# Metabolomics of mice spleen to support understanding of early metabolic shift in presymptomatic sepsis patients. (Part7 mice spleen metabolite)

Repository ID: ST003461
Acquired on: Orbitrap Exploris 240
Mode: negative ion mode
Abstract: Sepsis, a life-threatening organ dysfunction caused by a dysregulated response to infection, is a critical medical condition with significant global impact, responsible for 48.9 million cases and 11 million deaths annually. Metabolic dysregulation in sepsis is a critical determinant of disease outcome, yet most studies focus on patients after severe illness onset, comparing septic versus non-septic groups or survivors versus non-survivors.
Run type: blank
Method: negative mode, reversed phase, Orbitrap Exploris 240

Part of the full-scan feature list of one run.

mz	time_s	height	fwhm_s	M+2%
722.794	773	2.4e4	8	-
133.904	774	4.1e4	208	-
744.785	774	3.5e4	6	-
199.887	774	3.3e4	9	-
293.179	774	3.3e4	7	-
237.959	774	3.1e4	7	-
178.904	774	3.0e4	7	-
124.891	774	4.7e4	78	-
306.859	774	2.7e4	7	-
112.988	775	3.9e4	11	-
182.902	775	3.8e4	32	-
157.863	775	3.4e4	6	-
257.906	775	2.5e4	5	-
188.888	776	4.2e4	66	-
235.827	776	2.9e4	5	-
611.717	776	2.6e4	7	-
397.138	776	2.4e4	4	-
325.907	776	3.7e4	45	-
597.790	776	3.1e4	5	-
462.878	777	6.8e4	16	-
669.749	777	4.6e4	31	-
184.890	777	3.8e4	26	-
690.750	777	2.7e4	4	-
610.810	778	3.9e4	11	-
519.778	778	3.6e4	14	-
591.762	778	3.3e4	10	-
248.922	778	2.9e4	9	-
654.721	778	2.9e4	6	-
166.994	778	4.0e4	11	-
162.934	778	3.1e4	23	-
143.914	778	2.8e4	13	-
174.961	778	2.6e4	22	-
138.899	778	2.5e4	3	-
414.851	779	3.5e4	8	-
228.897	779	3.3e4	5	-
189.940	779	2.6e4	4	-
456.132	780	7.4e4	6	-
349.903	780	5.2e4	72	-
579.812	780	3.7e4	6	-
557.871	780	3.6e4	25	-
339.859	780	3.5e4	12	-
130.984	780	3.3e4	5	-
256.920	780	2.7e4	7	-
302.874	780	4.3e4	70	-
172.894	780	3.7e4	12	-
260.902	780	3.6e4	20	-
477.141	780	3.6e4	6	-
790.695	780	3.4e4	12	-
487.170	780	2.6e4	5	-
159.947	780	2.4e4	9	-
308.864	781	3.4e4	10	-
355.850	781	3.4e4	24	-
147.942	781	3.4e4	12	-
522.777	781	3.0e4	3	-
101.981	781	3.0e4	11	-
179.903	781	2.9e4	10	-
146.943	781	2.5e4	5	-
324.908	782	3.0e4	3	-
221.842	782	2.9e4	30	-
348.839	782	2.4e4	4	-
619.767	782	5.0e4	93	-
278.890	782	4.8e4	112	-
535.807	782	3.4e4	12	-
517.779	782	3.3e4	24	-
557.815	782	2.7e4	4	-
418.846	782	2.3e4	5	-
402.851	782	2.2e4	4	-
294.880	783	3.2e4	12	-
344.864	783	2.7e4	16	-
403.849	783	2.7e4	3	-
191.932	784	5.0e4	14	-
244.884	784	2.8e4	13	-
673.742	784	4.5e4	139	-
309.857	784	4.0e4	21	-
209.919	784	3.6e4	5	-
414.851	784	3.5e4	7	-
157.863	784	3.3e4	16	-
553.876	784	2.9e4	12	-
117.000	784	2.8e4	11	-
342.854	785	4.4e4	57	-
350.858	785	3.6e4	3	-
256.921	785	2.9e4	4	-
147.939	785	2.5e4	6	-
171.947	786	4.7e4	36	-
218.868	786	3.8e4	19	-
385.163	786	3.6e4	14	-
86.947	786	3.4e4	10	-
136.892	786	3.3e4	8	-
225.799	786	3.1e4	7	-
176.875	786	3.0e4	7	-
397.138	786	2.9e4	9	-
146.884	786	3.8e4	24	-
318.798	786	3.6e4	53	-
199.887	786	3.6e4	18	-
135.895	786	3.2e4	3	-
624.706	786	3.1e4	8	-
293.178	786	3.0e4	14	-
538.801	787	4.0e4	29	-
426.104	787	3.9e4	5	-
250.884	787	3.6e4	28	-
195.855	787	2.6e4	7	-
224.909	788	3.6e4	34	-
417.849	788	3.6e4	15	-
191.946	788	3.1e4	22	-
654.721	788	3.1e4	11	-
100.905	788	2.4e4	5	-
179.903	788	2.4e4	4	-
256.868	788	3.5e4	17	-
482.811	788	2.7e4	12	-
630.765	788	2.4e4	5	-
134.988	788	2.2e4	4	-
464.803	789	4.4e4	13	-
187.889	789	4.2e4	39	-
541.824	789	3.6e4	20	-
611.718	789	3.0e4	8	-
493.820	789	2.6e4	6	-
288.936	790	4.5e4	133	-
178.904	790	3.8e4	8	-
214.880	790	3.4e4	17	-
290.890	790	3.2e4	20	-
324.908	790	3.0e4	8	-
173.876	790	2.9e4	6	-
372.901	790	4.3e4	22	-
426.829	790	4.1e4	91	-
582.881	790	3.7e4	21	-
860.676	790	3.7e4	9	-
156.895	790	3.0e4	16	-
462.878	791	7.2e4	8	-
527.807	791	3.5e4	9	-
756.740	791	3.2e4	12	-
561.865	791	3.0e4	11	-
407.879	791	3.9e4	7	-
262.858	791	3.7e4	12	-
141.936	791	2.9e4	13	-
348.839	791	2.6e4	3	-
210.867	792	5.0e4	89	-
452.923	792	4.6e4	42	-
176.949	792	3.7e4	38	-
154.974	792	3.6e4	24	-
319.890	792	3.4e4	18	-
327.832	792	2.8e4	5	-
246.908	792	2.5e4	7	-
233.890	793	4.1e4	60	-
679.705	793	3.2e4	14	-
340.203	793	3.2e4	11	-
437.814	793	2.7e4	7	-
220.945	793	2.5e4	7	-
463.891	793	3.4e4	7	-
264.889	793	2.3e4	6	-
384.874	794	4.0e4	64	-
778.710	794	3.5e4	8	-
325.907	794	3.0e4	6	-
327.906	794	3.0e4	10	-
472.812	794	2.5e4	4	-
388.889	794	2.4e4	14	-
519.778	795	4.0e4	16	-
617.768	795	3.4e4	18	-
657.717	795	3.3e4	9	-
579.813	795	3.3e4	16	-
306.860	795	2.6e4	4	-
181.907	795	2.9e4	16	-
209.928	795	2.9e4	6	-
173.876	795	2.6e4	3	-
235.827	796	9.1e4	3	-
142.929	796	8.0e4	8	-
259.872	796	7.6e4	3	-
201.867	796	6.7e4	11	-
222.841	796	6.2e4	14	-
215.934	796	5.4e4	8	-
165.894	796	4.9e4	37	-
397.138	796	4.7e4	9	-
136.892	796	4.7e4	6	-
284.878	796	4.1e4	10	-
202.929	796	4.1e4	30	-
131.935	796	3.9e4	11	-
260.902	796	3.5e4	9	-
210.916	796	3.1e4	7	-
660.710	796	2.8e4	5	-
244.884	796	2.7e4	5	-
285.853	797	3.8e4	24	-
130.984	797	2.9e4	9	-
147.942	797	2.6e4	5	-
477.778	797	2.5e4	5	-
308.864	797	3.9e4	24	-
260.981	797	2.5e4	5	-
488.779	798	4.1e4	14	-
414.851	798	3.7e4	15	-
193.840	798	3.3e4	7	-
507.876	798	3.2e4	24	-
155.897	798	3.1e4	22	-
134.988	798	3.1e4	10	-
556.720	799	4.0e4	7	-
466.796	799	3.3e4	14	-
594.837	799	3.2e4	5	-
330.827	799	2.7e4	3	-
454.135	799	2.6e4	5	-
256.921	799	2.4e4	3	-
274.960	799	4.7e4	139	-
576.863	799	4.5e4	120	-
527.808	799	3.0e4	5	-
